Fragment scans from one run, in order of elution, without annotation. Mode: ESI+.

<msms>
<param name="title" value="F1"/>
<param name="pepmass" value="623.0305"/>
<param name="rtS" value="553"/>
<mzs>86.027 101.079 114.068 121.101 125.996 137.135 145.106 146.034 146.980 167.023 167.995 169.103 170.117 186.966 242.283 243.939 260.172 264.266 265.277 282.274 329.957 342.206 393.970 415.978 422.326 455.980 477.979 491.287 539.999 541.009 558.009 587.582 606.364 620.382 621.421 623.029</mzs>
<intensities>17 13 18 14 13 14 15 19 13 15 14 13 15 15 15 13 17 27 22 13 16 13 19 21 13 17 27 16 42 19 17 13 14 14 20 100</intensities>
</msms>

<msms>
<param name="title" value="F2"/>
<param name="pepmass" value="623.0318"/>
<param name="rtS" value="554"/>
<mzs>98.985 184.072 191.027 223.002 225.135 242.281 252.264 264.264 266.283 282.281 295.145 307.146 315.303 327.231 367.293 381.297 388.230 438.396 455.096 478.006 492.257 517.369 518.287 526.173 538.391 540.016 587.357 604.437 604.610 605.601 606.628 609.255 620.177 620.387 620.954 623.030</mzs>
<intensities>11 18 11 16 12 13 10 44 13 16 10 13 14 12 12 14 10 12 11 11 14 11 14 13 11 12 11 12 17 10 11 15 12 17 11 100</intensities>
</msms>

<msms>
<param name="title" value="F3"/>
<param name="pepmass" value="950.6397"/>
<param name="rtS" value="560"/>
<mzs>117.861 142.167 149.133 204.090 219.051 284.163 285.171 286.182 287.185 288.197 288.254 288.784 288.973 289.078 289.197 290.177 305.979 313.274 315.229 318.162 319.021 336.943 386.181 409.155 437.195 455.318 508.151 591.590 604.619 780.610 781.577 782.583 783.568 808.565 947.441 948.389</mzs>
<intensities>8 7 7 9 8 20 7 70 25 100 10 6 9 8 10 7 6 7 7 8 7 6 7 7 6 6 8 6 7 6 6 8 8 6 7 8</intensities>
</msms>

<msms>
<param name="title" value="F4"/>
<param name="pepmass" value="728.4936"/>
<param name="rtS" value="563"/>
<mzs>98.068 116.081 117.091 122.884 154.907 175.131 184.075 185.079 186.123 200.122 233.172 294.801 302.707 331.199 343.245 389.250 423.291 432.171 445.283 448.973 457.250 477.372 487.316 589.530 591.535 592.536 605.549 627.543 685.435 685.973 686.437 687.443 688.463 688.855 725.534 726.594</mzs>
<intensities>6 6 11 7 7 10 24 6 7 6 9 6 7 6 6 6 6 5 6 7 6 6 5 6 28 10 6 6 100 6 58 17 7 6 9 7</intensities>
</msms>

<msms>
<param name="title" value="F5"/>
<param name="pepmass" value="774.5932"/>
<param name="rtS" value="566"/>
<mzs>82.008 97.098 117.090 124.997 126.055 132.101 164.031 174.985 175.130 184.074 186.079 195.000 196.016 205.111 219.173 221.098 249.127 270.259 305.192 310.199 320.870 342.197 386.189 436.294 438.306 455.297 563.569 574.559 596.508 601.534 617.518 631.559 635.526 677.524 747.404 774.586</mzs>
<intensities>14 13 17 11 16 14 12 12 15 100 15 18 14 15 18 14 13 16 12 14 14 12 15 15 11 12 14 14 13 12 15 12 13 12 13 60</intensities>
</msms>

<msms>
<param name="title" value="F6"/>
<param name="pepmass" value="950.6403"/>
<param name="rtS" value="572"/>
<mzs>87.062 88.048 117.090 184.075 226.944 264.269 277.980 284.163 286.180 286.231 287.182 288.129 288.197 289.197 291.178 305.979 313.112 356.076 385.194 398.083 428.255 513.358 537.304 540.372 561.527 569.506 590.947 591.523 691.493 741.513 783.557 785.093 803.576 832.549 837.126 947.438</mzs>
<intensities>6 8 6 5 8 5 7 10 66 13 23 6 100 32 5 7 5 6 5 6 7 7 5 5 5 5 6 6 6 5 10 8 6 6 6 6</intensities>
</msms>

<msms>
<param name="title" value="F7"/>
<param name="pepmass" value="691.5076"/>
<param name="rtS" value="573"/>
<mzs>95.079 111.932 155.016 174.084 188.115 216.066 237.221 239.234 244.098 260.164 269.139 270.177 282.278 288.200 304.189 311.294 314.277 349.163 353.227 441.285 475.454 533.417 549.493 549.569 550.481 551.500 553.507 560.453 577.524 635.519 681.503 688.476 688.625 689.452 689.488 691.509</mzs>
<intensities>12 14 17 13 14 13 12 22 13 17 16 13 24 21 12 13 12 15 15 13 14 19 38 12 28 62 21 14 12 12 13 16 13 43 21 100</intensities>
</msms>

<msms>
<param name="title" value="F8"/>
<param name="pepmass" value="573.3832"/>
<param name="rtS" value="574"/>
<mzs>101.069 116.013 136.085 139.111 162.054 205.168 209.153 211.084 215.050 220.176 234.154 246.230 253.114 291.085 299.141 319.173 321.289 343.186 347.135 349.118 351.801 385.177 387.213 392.263 403.209 404.204 406.501 406.709 436.384 459.225 459.270 488.393 524.206 537.306 569.520 571.418</mzs>
<intensities>16 19 18 16 17 17 21 20 23 17 22 16 17 21 17 20 17 17 23 21 17 17 15 15 100 38 16 18 17 19 55 18 18 24 16 37</intensities>
</msms>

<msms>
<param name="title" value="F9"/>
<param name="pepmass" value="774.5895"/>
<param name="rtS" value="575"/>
<mzs>97.012 97.063 146.983 167.062 177.089 184.072 184.209 185.083 191.134 198.184 204.147 219.171 225.222 241.067 258.154 260.165 261.167 266.273 276.163 278.228 289.281 300.057 376.245 438.309 475.767 514.412 523.477 559.301 578.096 632.550 664.445 718.382 732.388 733.421 756.555 774.592</mzs>
<intensities>16 20 15 12 13 100 13 12 12 15 15 15 13 12 13 84 23 14 13 12 12 12 12 13 14 12 17 12 14 13 12 14 13 12 15 48</intensities>
</msms>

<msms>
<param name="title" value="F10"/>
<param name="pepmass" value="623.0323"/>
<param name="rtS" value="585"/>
<mzs>85.100 211.089 212.090 227.138 245.743 252.266 253.268 264.271 265.276 282.276 291.938 319.134 340.357 351.968 352.273 357.067 393.969 413.972 415.974 457.986 475.996 477.991 478.067 496.002 540.006 541.003 558.019 594.369 596.376 605.374 612.135 619.371 620.363 620.477 621.433 623.029</mzs>
<intensities>11 13 21 11 10 18 10 29 16 23 15 11 11 12 12 11 16 22 17 13 16 20 10 12 46 25 21 13 12 12 10 17 11 13 18 100</intensities>
</msms>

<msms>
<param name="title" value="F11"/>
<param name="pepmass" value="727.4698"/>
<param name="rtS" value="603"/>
<mzs>87.045 115.078 158.123 195.057 200.121 204.131 218.751 229.139 230.144 233.177 241.061 250.248 258.162 288.189 293.203 323.302 365.721 371.162 376.253 399.208 417.243 455.360 532.307 533.338 589.469 589.517 590.515 627.520 667.533 685.430 685.529 686.437 689.539 689.800 724.646 727.465</mzs>
<intensities>41 13 14 14 39 14 13 21 14 13 14 15 26 16 12 14 13 12 13 13 14 13 14 16 18 45 14 16 13 100 13 16 13 13 13 42</intensities>
</msms>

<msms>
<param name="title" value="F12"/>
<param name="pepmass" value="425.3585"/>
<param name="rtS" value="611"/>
<mzs>67.079 86.098 101.059 111.080 121.103 132.099 138.091 139.102 144.031 145.066 150.042 171.094 173.063 173.126 175.148 184.893 229.189 234.879 242.253 281.257 303.281 333.813 345.174 351.242 355.217 366.249 378.365 393.274 394.282 404.916 407.294 408.300 411.389 412.043 412.895 423.324</mzs>
<intensities>5 8 6 7 5 8 6 6 6 7 6 6 6 6 7 6 5 6 5 5 6 5 5 4 4 7 4 11 5 5 21 5 5 5 5 100</intensities>
</msms>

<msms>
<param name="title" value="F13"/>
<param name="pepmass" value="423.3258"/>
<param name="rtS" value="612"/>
<mzs>80.947 81.069 87.040 97.108 109.107 110.099 111.080 138.098 156.104 164.995 167.090 173.060 202.138 217.195 233.036 262.811 272.279 276.097 310.217 311.110 312.191 338.964 362.269 371.219 373.997 384.209 389.336 391.293 394.278 395.151 405.328 406.209 407.295 408.298 421.194 423.326</mzs>
<intensities>2 2 2 2 3 3 3 3 6 2 2 2 2 2 2 2 3 3 2 2 2 3 2 2 2 2 2 2 2 2 3 2 11 4 2 100</intensities>
</msms>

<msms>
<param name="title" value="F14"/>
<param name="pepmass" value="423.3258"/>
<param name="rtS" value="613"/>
<mzs>123.117 138.090 142.053 150.108 153.971 157.106 158.158 189.174 220.120 235.882 244.014 249.968 257.093 262.820 323.142 351.237 356.305 365.169 365.340 365.842 366.234 368.306 375.170 383.708 391.259 391.296 393.279 405.428 407.294 407.375 408.295 409.305 416.448 421.200 421.329 423.326</mzs>
<intensities>3 5 3 3 4 5 3 3 3 3 3 3 3 2 3 3 3 3 3 4 3 3 3 3 3 3 6 3 13 3 5 3 3 3 3 100</intensities>
</msms>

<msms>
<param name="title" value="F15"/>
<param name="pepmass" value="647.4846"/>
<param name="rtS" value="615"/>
<mzs>95.083 107.089 122.100 179.228 208.984 221.148 227.213 235.833 239.148 243.288 252.269 262.255 264.108 264.269 264.307 265.270 270.971 275.207 280.261 282.277 283.288 300.292 324.064 334.209 335.219 368.379 430.137 457.284 536.410 542.389 550.502 551.393 632.631 645.478 645.593 647.485</mzs>
<intensities>9 11 11 8 9 7 10 8 9 8 25 10 8 100 9 18 11 9 11 55 10 10 12 8 10 8 8 8 9 7 9 7 9 17 9 23</intensities>
</msms>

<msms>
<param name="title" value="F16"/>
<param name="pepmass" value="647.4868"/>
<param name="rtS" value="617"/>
<mzs>88.054 90.027 99.086 120.121 121.068 149.121 160.068 165.097 189.024 211.130 242.281 247.232 255.155 255.181 262.186 264.269 265.276 268.262 272.193 279.184 279.257 280.261 282.277 283.294 286.098 313.265 321.379 329.331 401.335 504.421 508.478 564.488 603.436 644.452 645.486 647.487</mzs>
<intensities>7 8 8 7 7 7 7 7 8 8 10 8 7 8 7 100 16 7 7 10 7 8 34 8 8 8 8 7 7 7 7 7 8 8 14 29</intensities>
</msms>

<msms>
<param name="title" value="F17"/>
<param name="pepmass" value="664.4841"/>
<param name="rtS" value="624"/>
<mzs>82.072 95.087 98.918 109.103 121.123 123.113 157.120 161.121 207.174 214.025 252.267 255.162 264.270 265.271 266.270 279.290 281.243 282.278 283.259 313.284 326.204 332.154 354.214 359.026 382.397 407.234 521.451 523.472 551.326 605.503 607.387 611.603 618.620 660.643 661.342 662.675</mzs>
<intensities>14 17 14 14 13 13 16 12 12 16 12 26 100 31 12 26 14 27 15 18 12 12 13 18 12 13 16 45 24 12 38 14 24 12 13 17</intensities>
</msms>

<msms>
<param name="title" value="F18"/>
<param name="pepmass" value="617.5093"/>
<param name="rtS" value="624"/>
<mzs>45.007 81.069 137.067 147.105 157.127 176.146 197.069 208.214 211.089 229.002 240.992 245.930 248.926 262.256 264.265 303.236 310.307 331.951 338.345 393.974 436.957 447.277 455.975 460.183 477.990 540.003 554.487 558.029 563.581 575.317 601.596 603.367 614.443 615.419 615.473 617.507</mzs>
<intensities>44 36 31 29 30 33 35 33 29 30 31 37 34 34 34 41 30 33 34 39 30 30 65 36 40 81 34 49 31 31 28 33 27 78 39 100</intensities>
</msms>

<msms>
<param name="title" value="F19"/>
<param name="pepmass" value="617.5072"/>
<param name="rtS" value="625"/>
<mzs>85.100 87.049 133.084 137.070 159.119 182.967 184.887 189.089 224.128 235.238 248.214 264.262 265.275 268.275 282.150 282.274 289.203 293.314 305.247 314.213 355.157 364.299 371.981 456.034 475.371 475.991 477.974 501.313 515.964 540.001 559.518 560.513 574.363 614.428 615.579 617.510</mzs>
<intensities>36 37 39 42 33 30 27 34 29 28 29 38 38 34 45 33 30 31 29 30 27 35 35 44 34 29 36 36 28 53 35 30 56 30 35 100</intensities>
</msms>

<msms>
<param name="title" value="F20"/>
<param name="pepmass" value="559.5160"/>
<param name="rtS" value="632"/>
<mzs>81.928 153.133 163.146 167.092 178.046 184.072 199.052 199.128 217.204 252.119 256.160 277.102 281.180 282.281 303.226 307.119 310.317 317.208 337.005 347.211 359.222 363.170 387.256 420.240 443.200 512.318 513.385 515.318 516.322 519.411 545.225 545.543 556.408 557.433 557.487 559.515</mzs>
<intensities>5 4 4 3 4 4 4 4 4 5 3 3 5 6 4 4 5 4 4 4 4 7 4 4 3 4 3 7 5 4 4 4 4 4 4 100</intensities>
</msms>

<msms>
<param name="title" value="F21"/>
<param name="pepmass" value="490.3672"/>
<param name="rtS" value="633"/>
<mzs>97.063 107.087 122.059 123.080 123.117 132.057 133.096 134.058 145.102 148.079 149.131 154.089 173.136 177.132 181.096 189.131 226.073 229.108 244.138 260.165 274.800 281.230 296.230 340.228 340.309 343.694 358.338 383.382 405.333 433.323 433.400 472.347 487.361 487.405 488.442 490.368</mzs>
<intensities>8 10 8 8 9 11 8 19 11 9 9 7 10 8 8 13 9 9 10 9 10 11 9 10 8 8 8 10 17 14 8 11 8 10 9 100</intensities>
</msms>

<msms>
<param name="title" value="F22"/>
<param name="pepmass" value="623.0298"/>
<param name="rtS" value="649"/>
<mzs>82.950 109.102 133.085 139.107 190.897 204.079 238.223 257.103 264.269 265.265 275.192 277.224 282.278 283.291 284.168 294.211 301.187 351.300 352.291 365.033 385.312 420.984 487.331 497.281 508.712 512.903 523.469 540.007 604.672 607.527 620.367 620.427 620.492 620.604 621.139 623.027</mzs>
<intensities>22 21 24 21 23 22 21 33 74 27 22 25 45 29 20 22 25 51 45 25 22 19 24 21 20 25 21 27 20 30 27 45 20 20 31 100</intensities>
</msms>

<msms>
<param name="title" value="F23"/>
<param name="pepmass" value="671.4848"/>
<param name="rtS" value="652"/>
<mzs>109.100 113.060 119.088 140.065 160.126 227.138 239.083 260.165 261.173 265.268 279.230 287.198 296.226 304.202 333.196 335.223 338.170 339.291 353.257 362.307 379.727 390.227 402.387 409.267 505.278 553.397 568.974 615.481 651.625 667.558 668.597 669.300 669.376 669.452 669.590 671.482</mzs>
<intensities>17 22 18 17 19 15 18 16 15 16 18 15 15 19 26 18 16 16 21 14 19 14 14 20 14 22 14 16 14 19 27 16 18 16 15 100</intensities>
</msms>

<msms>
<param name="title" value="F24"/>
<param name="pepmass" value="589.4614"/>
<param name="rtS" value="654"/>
<mzs>81.033 95.091 109.107 117.094 118.973 138.912 157.105 183.059 210.124 255.226 259.208 262.135 282.285 283.268 307.952 310.310 313.202 313.274 313.359 314.207 357.154 475.291 505.339 543.237 543.362 545.473 562.366 564.452 584.634 587.549</mzs>
<intensities>14 11 9 12 11 13 16 8 12 9 10 11 12 11 12 16 11 8 8 11 10 9 10 10 10 11 8 9 12 100</intensities>
</msms>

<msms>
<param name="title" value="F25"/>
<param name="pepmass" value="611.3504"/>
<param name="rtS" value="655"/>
<mzs>105.000 111.111 112.914 125.131 126.091 130.159 133.089 227.136 229.165 232.130 239.237 263.193 264.202 282.280 283.269 310.343 311.310 313.181 314.186 315.184 331.185 342.285 355.297 372.258 495.280 497.277 528.978 553.392 554.398 554.455 555.386 556.981 568.440 595.387 595.649 609.340</mzs>
<intensities>10 9 9 11 8 9 14 9 11 9 11 13 10 10 10 10 12 100 17 9 8 8 11 8 8 9 8 45 17 12 8 9 8 9 10 27</intensities>
</msms>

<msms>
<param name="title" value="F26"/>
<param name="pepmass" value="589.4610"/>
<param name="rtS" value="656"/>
<mzs>136.076 165.926 172.068 196.080 207.257 208.117 211.090 243.908 262.302 283.271 291.218 293.185 310.299 310.319 314.203 327.332 334.234 341.120 356.290 411.369 429.292 447.324 448.291 459.327 485.502 535.379 541.287 546.247 557.567 575.361 586.437 586.572 587.410 587.546 587.670</mzs>
<intensities>12 11 9 13 11 11 8 11 11 10 10 13 9 11 8 8 10 11 10 9 9 13 9 10 8 9 9 8 10 9 8 11 9 100 9</intensities>
</msms>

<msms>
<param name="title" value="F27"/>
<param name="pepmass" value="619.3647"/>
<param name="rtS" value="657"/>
<mzs>93.074 197.136 203.931 251.139 253.270 261.964 264.272 265.274 267.936 268.702 277.184 279.227 282.274 287.943 291.937 293.240 304.185 312.208 313.183 317.230 333.954 341.373 400.237 407.957 408.378 431.250 475.992 490.336 498.269 539.998 541.008 553.378 558.121 572.755 604.506 619.367</mzs>
<intensities>24 18 18 19 16 24 52 16 18 17 19 16 26 16 18 17 18 28 26 19 18 16 16 17 17 26 17 18 19 45 18 21 16 18 17 100</intensities>
</msms>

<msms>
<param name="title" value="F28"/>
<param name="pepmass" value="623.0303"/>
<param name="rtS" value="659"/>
<mzs>106.849 115.087 117.088 250.248 263.945 264.268 264.315 265.266 282.284 283.281 284.990 291.198 310.000 313.192 314.210 338.335 349.293 351.302 360.282 369.312 371.319 405.780 505.507 540.013 548.019 553.014 553.395 590.580 591.513 607.549 607.614 619.356 620.368 620.812 621.409 623.029</mzs>
<intensities>11 19 14 16 11 100 14 22 34 22 12 14 11 12 12 11 12 21 14 41 12 12 13 19 12 12 33 11 15 14 12 18 19 19 14 28</intensities>
</msms>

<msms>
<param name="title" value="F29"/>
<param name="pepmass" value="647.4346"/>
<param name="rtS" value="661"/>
<mzs>95.087 109.102 111.080 115.070 137.069 176.160 199.148 243.053 245.230 259.774 264.269 265.275 266.285 280.263 282.278 313.172 315.011 315.300 317.209 335.227 367.369 391.249 394.255 461.365 469.402 481.207 484.382 489.484 536.406 589.407 589.465 627.601 644.536 644.614 645.461 647.427</mzs>
<intensities>7 8 8 8 9 9 8 9 8 7 100 15 11 10 26 7 7 7 8 9 9 9 7 7 8 8 9 10 7 7 9 8 9 10 11 30</intensities>
</msms>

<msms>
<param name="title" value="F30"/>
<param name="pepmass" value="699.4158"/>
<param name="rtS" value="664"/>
<mzs>95.085 106.995 115.075 124.108 126.135 145.085 159.067 166.069 184.075 190.904 203.126 205.054 226.130 233.182 235.235 264.270 267.264 328.286 340.115 340.301 373.240 413.323 430.092 460.968 483.027 530.195 569.374 577.503 584.456 588.283 606.551 645.375 663.421 672.948 696.632 699.414</mzs>
<intensities>3 3 4 3 3 3 4 4 13 3 3 3 3 3 3 3 3 3 3 3 3 3 3 3 3 3 3 3 3 3 3 3 3 3 3 100</intensities>
</msms>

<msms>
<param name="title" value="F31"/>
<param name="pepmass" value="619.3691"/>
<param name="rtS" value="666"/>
<mzs>81.074 125.991 134.935 135.125 137.075 188.981 195.088 197.994 210.115 215.173 225.157 249.105 250.101 254.255 260.172 264.271 265.266 266.170 292.295 302.279 353.961 392.741 413.045 415.968 436.249 477.997 527.184 540.004 559.517 571.568 575.477 615.614 616.584 617.454 617.482 619.372</mzs>
<intensities>33 28 25 24 27 28 28 24 26 27 28 27 40 23 30 100 27 26 25 33 28 24 33 24 33 24 24 53 29 30 27 33 28 29 30 72</intensities>
</msms>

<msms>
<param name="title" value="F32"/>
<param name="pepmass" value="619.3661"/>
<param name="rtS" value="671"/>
<mzs>97.102 146.004 156.950 161.129 182.965 206.983 219.216 248.838 262.173 264.267 265.272 278.181 280.270 282.274 290.967 311.289 319.074 339.290 349.286 353.964 413.210 413.962 446.164 458.003 476.001 540.010 543.315 558.020 573.355 577.982 602.460 604.677 616.571 617.378 617.393 619.372</mzs>
<intensities>29 23 23 22 22 21 27 27 23 100 42 23 24 42 21 26 25 25 24 32 24 22 27 22 23 51 22 32 22 36 24 21 23 35 26 94</intensities>
</msms>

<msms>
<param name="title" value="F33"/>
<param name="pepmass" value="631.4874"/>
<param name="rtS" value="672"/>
<mzs>135.113 168.004 179.143 189.164 221.151 226.067 235.144 252.268 264.271 269.168 279.224 280.231 282.275 291.209 318.215 319.219 335.256 351.235 352.294 368.383 396.235 401.089 447.383 517.461 531.468 572.432 584.317 593.468 623.564 628.184 628.467 629.266 629.335 629.473 629.620 631.483</mzs>
<intensities>10 11 10 8 11 8 8 11 9 9 12 9 11 11 10 19 11 14 13 10 10 9 11 11 11 11 10 10 11 10 9 16 13 100 8 24</intensities>
</msms>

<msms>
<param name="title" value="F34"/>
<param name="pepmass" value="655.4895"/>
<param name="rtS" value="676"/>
<mzs>74.981 89.064 175.211 177.114 203.137 232.130 255.235 259.144 264.265 269.090 278.218 296.788 299.090 311.293 319.226 320.225 336.265 337.258 339.298 365.816 367.030 368.330 374.236 375.253 395.163 411.015 523.402 539.648 563.923 567.450 589.536 631.417 639.525 652.509 653.485 655.492</mzs>
<intensities>14 12 11 13 15 13 12 9 10 12 10 14 10 14 28 12 12 12 10 10 12 11 10 22 10 13 11 16 10 10 10 10 12 10 10 100</intensities>
</msms>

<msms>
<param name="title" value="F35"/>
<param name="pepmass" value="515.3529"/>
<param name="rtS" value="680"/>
<mzs>109.106 175.145 181.950 185.883 201.855 211.095 218.756 235.192 256.263 260.101 275.199 280.274 284.267 285.268 289.287 334.710 356.274 381.801 382.793 388.418 426.799 428.299 445.958 455.177 469.306 470.309 471.302 473.787 474.267 487.650 489.826 512.519 513.335 513.409 513.496 515.352</mzs>
<intensities>13 12 13 10 10 11 13 10 15 12 11 11 11 14 9 13 11 11 10 10 10 12 10 11 10 14 11 11 11 15 11 9 10 10 19 100</intensities>
</msms>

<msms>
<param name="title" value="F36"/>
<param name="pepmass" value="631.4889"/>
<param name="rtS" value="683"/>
<mzs>135.083 137.072 145.030 155.150 167.065 182.114 202.113 252.227 258.252 260.172 262.247 264.268 278.285 283.284 297.302 317.210 318.230 324.176 340.294 351.254 373.245 446.967 458.258 475.290 480.348 496.572 515.193 539.329 579.575 585.394 585.428 601.797 605.372 623.068 629.474 631.489</mzs>
<intensities>15 12 17 9 13 11 10 12 11 13 11 14 10 11 10 48 14 9 9 12 20 10 10 9 10 10 9 10 9 9 14 10 10 9 100 31</intensities>
</msms>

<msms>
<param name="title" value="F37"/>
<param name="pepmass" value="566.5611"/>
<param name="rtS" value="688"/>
<mzs>107.083 118.107 118.978 144.081 158.103 197.195 206.900 211.096 223.145 223.225 237.246 254.251 264.267 265.271 270.281 281.070 281.298 282.279 282.323 283.283 284.297 299.311 300.285 301.294 309.322 310.309 327.332 329.216 332.173 352.331 364.262 405.372 425.409 563.346 564.380 564.520</mzs>
<intensities>14 12 11 11 11 13 15 11 14 10 12 11 51 15 11 18 23 100 12 10 12 10 27 14 18 92 23 12 11 10 15 11 10 15 12 21</intensities>
</msms>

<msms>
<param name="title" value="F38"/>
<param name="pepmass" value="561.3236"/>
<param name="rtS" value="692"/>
<mzs>93.068 105.069 121.068 162.994 173.165 181.053 191.178 199.895 222.963 252.266 282.280 304.128 310.312 312.278 327.095 327.332 335.216 338.053 356.777 387.189 395.241 396.175 399.231 467.396 469.298 477.354 485.489 503.210 505.300 515.327 533.017 546.609 558.440 559.381 559.512 561.327</mzs>
<intensities>15 16 19 11 13 11 14 10 11 13 40 13 30 12 13 13 11 13 12 11 12 10 11 15 10 11 12 14 10 19 11 14 11 75 35 100</intensities>
</msms>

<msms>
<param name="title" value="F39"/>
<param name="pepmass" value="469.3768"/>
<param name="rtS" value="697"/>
<mzs>121.062 133.082 138.910 184.892 188.117 212.238 216.929 287.168 288.177 330.103 340.316 353.096 353.122 388.191 421.183 421.371 423.246 425.289 435.434 442.280 443.329 446.428 451.398 466.417 466.524 467.280 467.431 467.538 469.372</mzs>
<intensities>54 100 52 42 49 41 49 39 41 57 45 41 45 36 36 26 23 62 27 36 34 36 32 20 36 34 34 50 21</intensities>
</msms>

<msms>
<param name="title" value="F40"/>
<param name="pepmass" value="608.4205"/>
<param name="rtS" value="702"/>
<mzs>87.045 90.976 106.966 149.046 165.923 201.176 212.084 222.969 264.269 265.304 285.161 306.245 308.297 315.194 316.240 327.329 371.173 466.555 477.329 495.257 506.727 535.991 556.048 565.004 566.555 589.238 597.052 600.744 604.179 605.137 605.465 605.565 606.344 606.572 606.602 608.419</mzs>
<intensities>5 4 5 5 4 4 5 5 7 4 4 5 4 4 5 5 4 5 4 5 4 4 4 4 4 4 4 4 4 4 13 6 4 4 5 100</intensities>
</msms>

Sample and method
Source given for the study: Homo sapiens
Mass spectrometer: maXis
Preparation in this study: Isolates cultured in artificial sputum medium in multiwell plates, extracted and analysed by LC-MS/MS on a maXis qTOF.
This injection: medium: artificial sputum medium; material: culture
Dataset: CF Strains ASM Media
Repository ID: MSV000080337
